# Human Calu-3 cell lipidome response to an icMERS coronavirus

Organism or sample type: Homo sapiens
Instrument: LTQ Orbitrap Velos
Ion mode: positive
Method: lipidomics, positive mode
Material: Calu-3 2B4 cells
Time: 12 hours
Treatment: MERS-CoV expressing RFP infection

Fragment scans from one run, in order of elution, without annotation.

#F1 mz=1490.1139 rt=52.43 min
758.5986 (1000); 732.6200 (897); 772.6160 (127); 746.6066 (120); 941.6450 (55); 1431.0531 (55); 915.7043 (47)

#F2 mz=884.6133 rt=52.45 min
866.8143 (1000); 262.0674 (941); 184.0936 (570); 824.6768 (504); 848.6277 (349); 605.8314 (333); 728.8446 (220); 606.7830 (216); 504.5220 (213); 498.5951 (210); 711.7567 (198); 378.3170 (197); 771.8440 (195); 642.7772 (193); 349.3229 (184); 823.1787 (181); 732.7731 (173); 627.7488 (164); 849.8174 (164); 303.2378 (159); 696.8073 (154); 840.9434 (152)

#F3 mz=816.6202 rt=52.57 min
631.6752 (1000); 605.7494 (360); 758.6844 (282); 184.0558 (259); 630.7077 (222); 757.5994 (194); 629.7540 (143); 798.7979 (88); 718.6631 (84); 799.8257 (68)

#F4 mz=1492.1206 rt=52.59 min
759.6373 (1000); 733.6516 (981); 732.6455 (841); 758.6356 (764); 760.7075 (335); 734.6476 (283); 747.6537 (163); 773.6722 (138); 746.6891 (125); 772.6512 (105); 1432.1013 (72); 1433.1693 (69); 942.7084 (67); 916.7400 (61); 941.6764 (61); 774.7606 (56); 748.7780 (49); 915.7611 (43)

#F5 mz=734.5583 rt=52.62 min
184.0030 (1000); 185.0159 (254); 185.9947 (109)

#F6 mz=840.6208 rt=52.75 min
655.6575 (1000); 782.6498 (782); 654.6893 (120); 641.6769 (83); 653.6872 (79); 629.6743 (56); 822.7849 (53)

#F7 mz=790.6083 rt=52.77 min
732.6182 (1000); 605.6392 (755); 183.9927 (564); 591.6207 (199); 692.5600 (86); 730.6059 (73); 649.5602 (68); 604.7751 (62); 524.3445 (57); 731.5831 (55)

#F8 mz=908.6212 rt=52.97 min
848.6342 (1000); 287.0698 (478); 526.3371 (336); 722.4716 (321); 649.6399 (304); 890.5356 (272); 652.4770 (243); 849.6797 (234); 891.6193 (188); 723.7704 (180); 478.5506 (167); 850.9207 (152); 625.3589 (140); 483.5715 (88); 357.0336 (87); 872.8430 (75); 604.4752 (73); 880.2045 (73); 738.7119 (69); 873.5979 (64); 599.7080 (63); 642.6630 (57)

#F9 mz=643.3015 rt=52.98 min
626.2303 (1000); 267.2907 (547); 359.3512 (209); 341.1903 (181); 269.2673 (156); 341.9923 (156); 268.2869 (152); 625.0038 (120); 340.0579 (113); 191.2003 (58); 569.8309 (47)

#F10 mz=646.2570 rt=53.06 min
628.7847 (1000); 364.2719 (288); 627.7390 (240); 342.4148 (230); 610.9882 (212); 360.4400 (182); 359.3565 (146); 361.3535 (117); 589.5754 (115); 320.3358 (112); 629.6781 (107); 638.1197 (107); 487.5595 (107); 311.2791 (103); 544.7427 (93); 586.5981 (91); 303.3179 (83); 161.1243 (83); 286.1877 (78); 149.1831 (72); 588.8820 (66); 341.2355 (65)

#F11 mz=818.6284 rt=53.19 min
633.7740 (1000); 183.9822 (764); 607.7034 (725); 759.6710 (710); 760.7092 (583); 800.7964 (198); 607.0428 (186); 720.7051 (181); 649.6209 (158); 605.5726 (154); 801.6764 (133); 635.4995 (119); 619.6708 (111); 632.6052 (108); 677.6578 (94); 631.6483 (69); 758.8909 (65); 185.0786 (59); 781.9625 (58); 782.5773 (49); 343.2418 (49); 736.7785 (45)

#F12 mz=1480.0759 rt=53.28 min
759.7069 (1000); 721.6838 (899); 758.7324 (750); 720.6853 (714); 760.6807 (543); 722.6926 (293); 773.6678 (175); 772.7912 (97); 734.7476 (95); 1421.3230 (94); 735.6921 (82); 904.7249 (81); 774.7609 (70); 1420.2683 (48); 942.7620 (42)

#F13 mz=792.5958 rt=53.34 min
651.6091 (1000); 184.0045 (565); 650.6486 (533); 607.6605 (479); 606.6550 (132); 649.7083 (104); 605.6673 (59)

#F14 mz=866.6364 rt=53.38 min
808.6441 (1000); 655.6354 (188); 681.6371 (158); 807.7653 (83); 848.7850 (66)

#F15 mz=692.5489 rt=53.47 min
184.0732 (1000); 185.0767 (197); 692.5522 (101); 186.0775 (58)

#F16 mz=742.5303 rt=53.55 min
184.0733 (1000); 601.5099 (462); 146.9818 (161); 559.4690 (151); 314.2771 (126); 683.4619 (103); 313.2737 (92); 537.4876 (89); 315.2799 (62); 742.5336 (57); 600.5066 (51)

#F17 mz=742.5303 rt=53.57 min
601.5889 (1000); 683.5582 (270); 600.7302 (183); 599.6262 (90); 184.0195 (89)

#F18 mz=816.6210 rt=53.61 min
631.6807 (1000); 605.6558 (305); 758.7051 (165); 757.6036 (142); 675.7344 (85); 184.0240 (75); 718.6147 (71); 630.8865 (68)

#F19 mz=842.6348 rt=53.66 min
657.6472 (1000); 184.0042 (757); 784.7548 (433); 656.7112 (182); 655.7008 (134); 783.5663 (111); 824.7552 (53); 782.8431 (53); 631.7222 (48)

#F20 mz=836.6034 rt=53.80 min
183.9533 (1000); 651.5809 (877); 184.9502 (270); 754.5928 (98); 749.4535 (94); 185.9691 (86)

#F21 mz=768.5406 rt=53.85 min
585.4846 (1000); 184.0733 (938); 146.9817 (845); 709.4767 (590); 563.5032 (468); 627.5255 (448); 768.5511 (328); 586.4881 (95); 670.4745 (70); 710.4802 (56); 340.2927 (54); 626.5215 (51); 185.0769 (49)

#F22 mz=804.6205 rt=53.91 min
605.5502 (1000); 184.0733 (813); 621.4851 (547); 745.4771 (195); 146.9817 (136); 649.5194 (96); 599.5027 (68); 102.0547 (56); 265.2522 (49)

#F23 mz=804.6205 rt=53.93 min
605.6573 (1000); 746.6992 (287); 745.6375 (245); 649.6270 (93); 621.5997 (45)

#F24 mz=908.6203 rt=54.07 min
848.7695 (1000); 890.8748 (931); 849.7468 (580); 649.7191 (454); 626.4169 (409); 891.6418 (323); 286.9984 (310); 648.6633 (269); 768.7886 (269); 788.0117 (248); 502.4152 (198); 714.6639 (194); 864.6115 (191); 504.5858 (170); 709.6817 (169); 788.9384 (167); 503.3254 (162); 603.6204 (159); 795.9277 (155); 722.8316 (149); 886.6125 (146); 478.5531 (141)

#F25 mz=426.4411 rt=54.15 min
408.4545 (1000); 409.4909 (824); 367.3200 (221); 391.3781 (184); 296.3621 (178); 298.1741 (170); 123.0691 (154); 259.2637 (146); 394.4754 (144); 339.3747 (137); 366.4407 (127); 398.3666 (127); 179.1504 (119); 175.1046 (104); 371.2058 (101); 233.1069 (95); 330.3040 (94); 188.0915 (90); 241.1060 (84); 177.0917 (82); 385.1910 (75); 223.1648 (72)

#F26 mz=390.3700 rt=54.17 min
292.3630 (1000); 372.2991 (407); 373.2188 (170); 306.2210 (162); 166.0598 (134); 355.3341 (128); 348.2158 (91); 362.3475 (77); 221.1035 (65); 346.2208 (53); 192.0868 (51); 194.2247 (51); 288.0418 (50); 302.2594 (44); 312.2114 (42); 380.8206 (40)

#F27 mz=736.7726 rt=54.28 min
376.2548 (1000); 350.2419 (272); 361.2740 (260); 718.5870 (190); 378.2716 (189); 387.2936 (166); 368.3964 (155); 369.4189 (146); 364.2360 (64); 359.2842 (52); 183.9632 (51); 595.5383 (43)

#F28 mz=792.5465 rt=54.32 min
651.5777 (1000); 183.9845 (220); 607.6054 (144)

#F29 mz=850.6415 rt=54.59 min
651.6052 (1000); 768.6483 (670); 749.5005 (135); 709.7010 (67); 665.6786 (65); 832.6320 (60); 729.4805 (58); 791.5962 (49); 652.2613 (47); 792.7347 (41)

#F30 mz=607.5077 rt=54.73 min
279.2462 (1000); 589.5505 (149); 551.3743 (130); 265.2477 (52); 266.2342 (47); 309.2399 (44); 267.1931 (42); 277.3171 (41)
